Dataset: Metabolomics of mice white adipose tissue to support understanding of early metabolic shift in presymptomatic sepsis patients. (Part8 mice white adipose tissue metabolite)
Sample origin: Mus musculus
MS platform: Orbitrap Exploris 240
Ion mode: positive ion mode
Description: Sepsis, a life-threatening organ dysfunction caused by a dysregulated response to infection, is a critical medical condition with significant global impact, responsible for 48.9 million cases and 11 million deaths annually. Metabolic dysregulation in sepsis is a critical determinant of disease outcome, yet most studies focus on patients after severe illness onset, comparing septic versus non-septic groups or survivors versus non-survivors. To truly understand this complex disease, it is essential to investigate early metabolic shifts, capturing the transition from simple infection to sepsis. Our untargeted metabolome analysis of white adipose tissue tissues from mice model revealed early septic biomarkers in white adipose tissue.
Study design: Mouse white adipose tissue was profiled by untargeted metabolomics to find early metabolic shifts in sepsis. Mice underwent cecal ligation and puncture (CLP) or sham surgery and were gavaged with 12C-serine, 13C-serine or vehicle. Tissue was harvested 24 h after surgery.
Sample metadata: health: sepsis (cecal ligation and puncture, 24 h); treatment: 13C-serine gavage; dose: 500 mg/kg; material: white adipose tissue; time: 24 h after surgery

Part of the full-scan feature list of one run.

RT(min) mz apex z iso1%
7.46 778.184 1.2e6 - -
7.47 791.219 1.1e6 - -
7.48 309.227 1.8e6 - -
7.50 771.036 1.3e8 1 3
7.50 770.836 1.1e8 1 10
7.50 771.236 1.0e8 1 1
7.50 642.698 9.2e7 - -
7.50 642.532 7.5e7 3 85
7.50 771.437 6.0e7 - -
7.50 770.636 5.5e7 1 55
7.50 643.031 4.0e7 - -
7.50 642.365 3.6e7 1 22
7.50 963.543 1.3e7 1 12
7.50 963.293 1.1e7 2 96
7.50 775.432 9.6e6 - -
7.50 775.633 7.8e6 - -
7.50 775.232 7.5e6 1 10
7.50 646.362 7.2e6 - -
7.50 964.045 7.1e6 - -
7.50 781.820 5.5e6 - -
7.50 963.042 5.4e6 - -
7.50 85.672 5.2e6 - -
7.50 646.194 5.2e6 3 94
7.50 651.685 5.1e6 - -
7.50 550.885 4.8e6 - -
7.50 781.619 4.6e6 1 19
7.50 551.171 4.6e6 - -
7.50 651.517 4.5e6 3 75
7.50 551.028 4.5e6 - -
7.50 782.021 4.5e6 - -
7.50 85.649 4.5e6 - -
7.50 775.032 4.4e6 1 46
7.50 85.694 4.1e6 - -
7.50 775.833 3.4e6 - -
7.50 646.696 3.3e6 - -
7.50 782.220 2.6e6 - -
7.50 71.430 2.5e6 - -
7.50 652.019 2.4e6 - -
7.50 551.314 2.3e6 - -
7.50 781.420 2.3e6 1 61
7.50 646.027 2.2e6 - -
7.50 651.351 2.2e6 1 53
7.50 786.014 1.6e6 - -
7.50 71.449 1.6e6 - -
7.50 71.375 1.5e6 - -
7.50 550.741 1.4e6 - -
7.50 767.830 1.3e6 - -
7.50 847.854 1.1e6 - -
7.50 786.615 9.5e5 - -
7.51 202.078 2.7e6 - -
7.51 703.634 1.4e6 - -
7.51 703.386 1.0e6 - -
7.55 187.126 9.3e6 1 9
7.56 212.165 1.3e6 - -
7.57 214.090 7.1e6 1 10
7.57 158.027 1.5e6 - -
7.58 236.072 1.2e6 - -
7.59 214.180 2.2e6 - -
7.60 364.197 7.2e6 1 18
7.60 369.152 3.2e6 - -
7.60 287.149 2.3e6 - -
7.60 347.170 1.1e6 - -
7.61 207.138 1.2e6 - -
7.62 203.128 1.2e6 - -
7.63 181.122 1.1e6 - -
7.64 848.528 1.4e6 - -
7.64 788.134 9.7e5 - -
7.66 246.243 6.3e6 1 14
7.66 848.451 1.6e6 - -
7.66 787.919 1.5e6 - -
7.66 787.991 1.4e6 - -
7.66 787.848 1.3e6 - -
7.66 788.063 1.2e6 - -
7.66 848.374 1.2e6 - -
7.66 381.254 1.1e6 - -
7.67 683.545 1.2e7 - -
7.67 683.378 8.8e6 3 99
7.67 820.053 8.6e6 1 5
7.67 820.253 7.2e6 - -
7.67 819.853 6.7e6 1 16
7.67 683.880 5.8e6 - -
7.67 820.454 4.0e6 - -
7.67 683.211 3.6e6 1 43
7.67 819.652 3.5e6 1 79
7.67 87.044 2.4e6 - -
7.67 223.133 1.7e6 - -
7.67 205.143 1.2e6 - -
7.67 205.122 1.0e6 - -
7.68 332.161 2.6e6 1 15
7.68 257.222 1.2e6 - -
7.69 812.191 4.0e6 2 59
7.69 811.940 2.5e6 2 148
7.69 756.760 1.3e6 3 70
7.69 384.296 1.3e6 - -
7.69 648.796 1.3e6 - -
7.69 367.269 1.1e6 - -
7.69 648.653 1.1e6 - -
7.69 648.939 1.0e6 - -
7.69 163.075 1.0e6 - -
7.69 756.594 9.5e5 3 134
7.71 259.238 1.9e6 - -
7.72 226.180 1.3e7 1 13
7.72 266.173 2.4e6 - -
7.72 251.128 2.1e6 - -
7.72 217.122 1.8e6 - -
7.73 244.191 5.0e6 1 13
7.73 299.062 2.1e6 - -
7.73 233.117 1.8e6 - -
7.74 495.224 1.4e6 - -
7.74 378.212 1.2e6 - -
7.77 228.196 7.5e7 1 14
7.77 250.178 2.6e7 1 13
7.77 282.204 2.0e7 1 15
7.77 163.112 2.0e7 1 12
7.77 211.169 6.3e6 1 12
7.77 193.159 6.0e6 1 12
7.77 175.148 3.8e6 1 11
7.77 135.080 3.5e6 - -
7.77 229.180 3.0e6 1 13
7.77 266.152 2.4e6 1 17
7.77 107.049 1.8e6 - -
7.77 821.515 1.7e6 - -
7.77 762.980 1.7e6 - -
7.77 243.195 1.4e6 - -
7.77 177.055 1.4e6 - -
7.77 298.178 1.2e6 - -
7.77 242.212 1.0e6 - -
7.78 109.101 1.5e6 - -
7.78 821.438 1.4e6 - -
7.78 763.122 1.2e6 - -
7.78 821.747 1.1e6 - -
7.78 762.837 1.1e6 - -
7.78 821.592 1.1e6 - -
7.78 763.194 1.1e6 - -
7.78 889.891 1.1e6 - -
7.79 821.670 1.7e6 - -
7.79 763.051 1.2e6 - -
7.81 798.352 9.8e5 - -
7.82 249.149 3.1e6 - -
7.82 859.914 1.1e6 - -
7.83 223.064 3.7e7 - -
7.83 87.080 2.4e7 - -
7.83 263.056 5.2e6 - -
7.83 224.063 5.0e6 - -
7.83 225.060 3.8e6 - -
7.83 235.133 2.1e6 1 15
7.83 448.218 2.0e6 - -
7.83 225.043 1.4e6 - -
7.83 237.079 1.1e6 - -
7.85 265.104 1.1e6 - -
7.86 158.154 5.1e6 1 10
7.88 73.065 8.3e6 - -
7.89 327.008 1.9e7 1 10
7.89 251.000 6.4e6 1 7
7.89 331.002 5.6e6 1 10
7.89 174.992 1.5e6 - -
7.89 534.254 1.1e6 - -
7.91 393.286 9.5e6 1 22
7.91 72.081 5.1e6 - -
7.91 376.259 3.1e6 1 22
7.92 822.316 1.3e6 - -
7.92 822.441 1.1e6 - -
7.92 939.788 9.8e5 - -
7.96 87.080 2.9e7 - -
7.97 225.148 2.3e6 1 15
7.98 239.162 5.0e6 1 12
7.98 83.086 5.0e6 - -
7.98 199.169 4.3e6 1 12
7.98 139.148 1.4e6 - -
7.98 81.070 1.3e6 - -
8.02 209.154 1.4e6 - -
8.02 225.196 1.1e6 - -
8.02 228.269 1.1e6 - -
8.03 274.274 3.4e7 1 17
8.03 87.080 2.9e7 - -
8.03 338.342 9.6e6 1 24
8.03 360.324 2.7e6 1 25
8.06 288.290 1.1e6 - -
8.08 415.212 1.5e7 1 27
8.08 432.238 9.0e6 1 26
8.08 249.206 1.7e6 1 13
8.08 302.269 9.8e5 - -
8.09 616.177 1.7e7 1 41
8.09 101.096 5.5e6 - -
8.09 219.138 1.7e6 1 17
8.09 614.181 1.1e6 1 39
8.09 359.316 1.0e6 - -
8.11 381.298 2.2e6 1 25
8.13 287.269 1.0e7 1 17
8.14 288.290 3.5e6 1 17
8.14 231.159 2.9e6 1 12
8.14 171.102 1.8e6 - -
8.15 101.096 6.0e6 - -
8.15 227.164 2.0e6 1 16
8.15 209.154 1.5e6 1 14
8.16 191.143 3.9e6 1 11
8.16 256.227 3.0e6 1 18
8.16 221.117 1.4e6 1 13
8.16 278.209 1.3e6 - -
8.16 290.269 1.1e6 - -
